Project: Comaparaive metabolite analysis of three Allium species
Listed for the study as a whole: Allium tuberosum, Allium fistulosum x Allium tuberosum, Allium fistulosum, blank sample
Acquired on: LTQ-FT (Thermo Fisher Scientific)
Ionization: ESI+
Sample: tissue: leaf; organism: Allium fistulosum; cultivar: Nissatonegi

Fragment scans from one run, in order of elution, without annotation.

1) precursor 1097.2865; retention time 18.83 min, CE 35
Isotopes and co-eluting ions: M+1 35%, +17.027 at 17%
Mass	991.1986	953.0033	913.8262	913.1230	912.4554	827.1660	773.4462	771.4792	695.9465	685.8652	596.1077	464.3249	431.3580
Relative intensity	54	73	92	20	82	83	18	46	21	100	53	74	15

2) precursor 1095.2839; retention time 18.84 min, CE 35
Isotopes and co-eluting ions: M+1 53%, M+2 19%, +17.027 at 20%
Mass	1078.2137	1036.7839	911.1298	650.1299
Relative intensity	92	36	72	100

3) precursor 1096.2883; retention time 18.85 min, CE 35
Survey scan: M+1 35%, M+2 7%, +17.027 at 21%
Mass	1037.8243	1007.3030	994.1792	934.1871	933.3467	912.3906	771.5054	749.2544	693.9818	660.3593	633.2709	538.4580	515.7329	464.2502	463.0507
Relative intensity	66	29	35	11	12	32	12	20	13	37	15	64	36	33	100

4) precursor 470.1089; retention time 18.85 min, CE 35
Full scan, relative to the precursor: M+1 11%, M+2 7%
Mass	452.1096	395.1171	380.0930	340.9297	251.1070	211.1633
Relative intensity	4	3	100	59	60	4

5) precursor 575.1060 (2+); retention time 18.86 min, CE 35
Mass	987.0878	986.1201	973.0593	971.9060	810.9973	810.0449	808.8987	697.0391	696.3705	687.0534	686.2176	678.9149	677.9784	524.9623	524.0086	523.0062	522.2863	521.0004	506.9605	506.1401	504.9281	493.9030	487.0999	486.4988	464.1161	463.1396	411.8954	405.9108	403.0748	397.1074	396.4782	381.1581	361.0729	360.0513	333.0684	287.1320
Relative intensity	21	4	6	2	22	4	2	9	4	23	5	4	11	23	4	18	4	3	18	9	3	8	26	12	4	100	2	32	4	7	3	3	10	3	3	34

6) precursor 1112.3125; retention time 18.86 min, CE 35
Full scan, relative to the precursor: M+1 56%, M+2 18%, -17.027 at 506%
Mass	1096.9148	948.3905
Relative intensity	100	83

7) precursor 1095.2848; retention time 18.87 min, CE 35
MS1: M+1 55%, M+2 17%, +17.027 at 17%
Mass	867.7922	829.5006	786.7375	477.0789	463.0091
Relative intensity	76	100	16	26	79

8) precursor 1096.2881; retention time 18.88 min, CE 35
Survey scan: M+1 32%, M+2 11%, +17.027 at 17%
Mass	1037.7037	1005.4652	898.2201	829.5238	771.9686	770.8182	716.7691	715.5642	624.7058	606.4025	463.1612	449.1670
Relative intensity	3	3	2	7	4	19	5	5	7	6	100	16

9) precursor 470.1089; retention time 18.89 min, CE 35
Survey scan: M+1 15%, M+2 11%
Mass	394.9767	380.0899	340.9814	251.0385	211.0515
Relative intensity	3	100	63	61	4

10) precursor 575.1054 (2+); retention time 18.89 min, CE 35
Mass	987.1373	986.1716	973.0571	822.9842	810.9644	810.2039	696.9432	695.8809	686.9493	685.5522	678.0165	665.0120	647.0989	636.9196	525.0750	523.9624	522.9739	522.1150	520.9980	507.0670	506.0807	504.8309	494.0926	493.4502	486.8637	464.0507	463.0389	406.1105	405.4136	396.9815	361.0320	360.1514	333.1318	324.1321	287.1406
Relative intensity	16	3	7	3	21	5	11	2	20	2	9	2	3	2	22	8	20	4	3	21	7	3	5	6	31	5	100	24	6	9	11	3	2	2	33

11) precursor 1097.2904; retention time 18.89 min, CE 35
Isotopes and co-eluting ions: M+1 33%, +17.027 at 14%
Mass	1079.4927	913.5005	870.1293	831.2576	772.2596	649.0206
Relative intensity	17	34	71	34	100	61

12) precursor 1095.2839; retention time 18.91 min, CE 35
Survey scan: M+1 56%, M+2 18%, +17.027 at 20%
Mass	1076.2070	1067.0198	940.0653	932.6409	918.9200	720.9394	539.5710
Relative intensity	32	53	100	58	44	100	24

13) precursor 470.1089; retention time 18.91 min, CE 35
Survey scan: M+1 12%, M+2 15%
Mass	452.0644	395.0662	380.0640	340.9194	251.1687	211.0750
Relative intensity	3	3	100	59	63	4

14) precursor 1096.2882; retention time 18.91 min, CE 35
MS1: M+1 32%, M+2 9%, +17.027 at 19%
Mass	942.5990	933.3153	912.4965	911.4781	787.2178	553.5688	462.9972
Relative intensity	20	20	40	34	13	12	100

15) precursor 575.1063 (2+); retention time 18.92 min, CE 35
Mass	986.9338	985.2651	973.0280	822.9087	811.0225	810.2850	696.9977	686.9568	686.3495	679.0128	678.0126	665.0728	647.1009	637.0463	525.0728	524.1508	522.8397	521.0179	520.3787	506.9551	505.9013	504.7558	494.1096	493.4480	487.1830	486.5601	464.0173	463.0304	405.9635	397.0592	380.9617	360.9748	359.9187	333.1540	308.9397	287.0223
Relative intensity	24	3	5	3	19	6	11	17	7	3	9	3	3	3	25	5	19	4	2	21	5	3	4	7	24	18	5	100	36	9	3	13	3	2	3	36

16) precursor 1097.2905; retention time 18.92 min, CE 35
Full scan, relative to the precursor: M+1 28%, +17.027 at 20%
Mass	913.5083	831.3700	800.7906	789.4255	717.7585	684.3932	604.0872
Relative intensity	100	42	7	23	20	22	13

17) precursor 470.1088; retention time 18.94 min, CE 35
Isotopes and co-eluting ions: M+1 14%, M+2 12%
Mass	452.1165	396.1101	395.0804	380.1055	340.8769	251.1322	211.0453
Relative intensity	2	2	2	100	55	62	4

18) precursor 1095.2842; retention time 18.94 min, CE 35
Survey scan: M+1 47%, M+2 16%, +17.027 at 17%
Mass	988.0475	933.4309	911.3662	463.3766
Relative intensity	100	49	36	62

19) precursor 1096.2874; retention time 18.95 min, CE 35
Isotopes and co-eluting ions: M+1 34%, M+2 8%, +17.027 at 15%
Mass	1078.4688	927.0642	912.4910	798.2008	740.0977	659.3151	539.5579	391.1264
Relative intensity	31	98	100	27	54	19	43	27

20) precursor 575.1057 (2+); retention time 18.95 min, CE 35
Mass	986.9285	985.7587	972.9645	972.2464	822.9496	810.9570	810.1652	697.0417	695.7365	687.1379	686.3745	679.1830	678.0025	636.9977	525.0103	524.2606	523.0228	522.2839	521.0863	507.0425	506.1685	504.9850	494.1461	493.3716	487.6512	486.7674	485.1954	464.2194	463.0916	406.0375	405.1805	397.0226	396.0153	361.0841	360.1472	287.1472
Relative intensity	16	4	8	2	3	22	4	8	2	22	6	3	12	2	19	6	10	5	7	15	11	3	9	6	3	32	3	6	100	28	4	6	2	12	2	31

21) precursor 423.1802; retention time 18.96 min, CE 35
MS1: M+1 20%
Mass	415.8077	414.2798	410.7835	409.8553	408.8740	408.0642	406.9262	405.1061	402.2878	400.7913	395.9946	395.3936	393.3014	391.7071	386.9888	386.2382	381.9030	379.8440	379.0222	377.0126	374.9167	365.4300	362.7637	360.2711	357.0745	355.2485	351.0159	348.2086	340.0312	325.9793	305.3026	303.3442	289.3453	261.1202	257.0983	243.1324
Relative intensity	9	26	15	7	31	100	70	57	17	12	25	8	7	7	47	7	12	56	13	14	7	8	14	8	12	15	26	8	9	18	6	10	6	7	8	14

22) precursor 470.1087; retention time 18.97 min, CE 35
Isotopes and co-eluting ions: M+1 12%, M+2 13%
Mass	452.0423	395.0469	380.0491	340.9233	251.1529	211.1158
Relative intensity	3	2	100	64	68	4

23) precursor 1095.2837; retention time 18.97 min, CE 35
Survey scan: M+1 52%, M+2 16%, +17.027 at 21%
Mass	1078.9382	1051.6338	1037.6001	1006.3564	948.6382	933.3859	647.9929	621.3760
Relative intensity	72	41	11	100	46	78	28	14

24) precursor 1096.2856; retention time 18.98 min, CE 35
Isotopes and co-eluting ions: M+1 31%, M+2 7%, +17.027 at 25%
Mass	1058.3667	1054.4042	912.5482	716.8242	710.4507
Relative intensity	58	100	27	51	31

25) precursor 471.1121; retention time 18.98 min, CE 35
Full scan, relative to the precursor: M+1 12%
Mass	453.0419	396.1672	381.0364	379.9977	341.9629	340.8748	252.0700	251.0735	212.0897	211.0432
Relative intensity	3	3	100	24	54	25	40	38	3	3

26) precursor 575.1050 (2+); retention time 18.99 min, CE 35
Mass	987.1450	986.1631	985.0146	973.0295	972.3760	823.1364	811.0756	810.4299	697.0601	687.1645	686.4593	678.0888	525.0840	524.3342	523.0492	522.1126	521.1050	507.1241	506.4802	494.1086	493.3133	486.8718	464.1194	463.0341	409.2266	406.0071	404.8091	403.0076	397.1846	396.4592	381.0394	361.0632	360.0300	332.9215	287.1760
Relative intensity	18	6	3	6	2	2	14	8	12	18	4	9	19	5	15	3	4	14	11	16	3	44	6	100	2	30	3	3	5	6	3	8	2	4	33

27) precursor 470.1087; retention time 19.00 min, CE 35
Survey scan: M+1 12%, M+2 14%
Mass	394.9881	380.0968	340.8728	251.0159	211.1186
Relative intensity	3	100	63	61	4

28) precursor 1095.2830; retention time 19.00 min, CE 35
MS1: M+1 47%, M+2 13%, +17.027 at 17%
Mass	1037.5675	1023.1083	933.2867	837.9569	715.5164
Relative intensity	37	27	100	54	7

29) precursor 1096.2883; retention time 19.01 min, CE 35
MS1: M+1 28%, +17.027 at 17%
Mass	931.4594	919.6678	912.5291	911.4413	359.3850
Relative intensity	100	40	44	40	16

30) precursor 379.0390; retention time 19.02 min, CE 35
Mass	311.0121	310.1337
Relative intensity	100	43

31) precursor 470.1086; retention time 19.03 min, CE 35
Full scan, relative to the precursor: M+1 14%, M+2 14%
Mass	451.8747	395.1140	380.0657	340.9865	251.1925	211.1413
Relative intensity	3	4	100	64	62	3

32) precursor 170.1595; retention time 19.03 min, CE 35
Mass	162.1334	153.9471	153.0969	152.1175	149.9996	147.0655	143.1708	142.0248	140.0688	138.0243	135.0655	129.9851	129.0586	125.8692	125.0887	123.8959	114.1498	112.9705	112.0577	111.0958	110.0525	99.9730	98.0246	72.0697	57.0322
Relative intensity	41	7	22	21	7	22	10	100	31	7	6	4	40	32	8	12	9	10	58	4	5	9	11	9	5

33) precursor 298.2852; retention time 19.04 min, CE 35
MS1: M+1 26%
Mass	281.3436	280.2434	229.1937	227.1878	182.1754	171.1129	169.1684	157.1151
Relative intensity	4	7	3	12	100	9	3	8

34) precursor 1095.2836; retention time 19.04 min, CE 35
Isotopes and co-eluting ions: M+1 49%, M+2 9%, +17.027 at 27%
Mass	847.1647
Relative intensity	100

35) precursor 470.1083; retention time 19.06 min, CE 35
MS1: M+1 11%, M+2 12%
Mass	452.1034	395.0595	380.0313	340.9235	251.1207	211.1036
Relative intensity	2	3	100	58	62	4

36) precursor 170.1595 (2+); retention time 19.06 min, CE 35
Mass	298.7953	296.8662	265.1501	257.2517	248.8328	210.9902	178.5291	167.7010	162.7524	161.5436	160.6982	159.1643	158.4230	156.1547	153.1590	152.1149	149.1636	148.1408	146.5909	142.0172	140.4043	137.9908	135.2102	129.0332	128.3505	127.5761	126.1099	123.8006	115.0088	114.1294	112.0441	100.9259	98.0629	84.0935	72.2060	70.1555
Relative intensity	12	6	7	9	4	3	10	14	4	40	63	14	24	5	31	90	40	4	8	97	9	21	6	100	5	3	27	4	5	9	23	5	3	7	13	12

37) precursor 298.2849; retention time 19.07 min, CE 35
Mass	281.2173	280.3128	229.2256	227.2784	187.2284	182.1636	171.1920	169.1570	100.1185
Relative intensity	4	8	3	12	2	100	11	4	4

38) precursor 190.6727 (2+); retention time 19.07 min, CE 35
Mass	293.0529	226.8219	225.0969	209.0021	208.0291	206.8709	201.9608	182.4218	181.1158	178.5147	177.8698	176.1297	174.7618	173.1508	172.1295	169.4260	166.8884	164.0046	163.1062	162.0864	160.7162	152.3713	150.0740	149.1105	148.1476	147.1609	146.2165	145.0726	144.0240	131.2136	130.1329	117.9169	114.1269	108.1508	96.0198	95.0232
Relative intensity	3	5	3	100	6	8	3	4	9	10	3	5	22	21	29	11	5	2	5	11	9	2	17	71	8	7	8	35	9	2	8	2	2	4	3	2

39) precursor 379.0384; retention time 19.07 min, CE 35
Mass	311.0658	309.9977
Relative intensity	100	35

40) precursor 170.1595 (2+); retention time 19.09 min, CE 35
Mass	297.1131	235.8695	213.1392	200.9817	192.8439	190.9774	181.6390	160.6427	157.9375	156.0857	153.6745	152.8971	152.1169	149.9150	149.0316	146.6296	142.0194	140.0305	138.1175	135.1131	134.3314	133.6184	129.0691	128.4490	125.8312	124.5067	114.7764	114.1687	112.0749	111.3384	98.0557	97.3525	82.3884	80.9987	72.9538	70.3695
Relative intensity	30	8	3	9	5	6	9	100	14	7	7	6	65	18	30	12	52	20	12	3	13	9	77	34	9	2	3	5	15	10	8	3	4	7	4	5
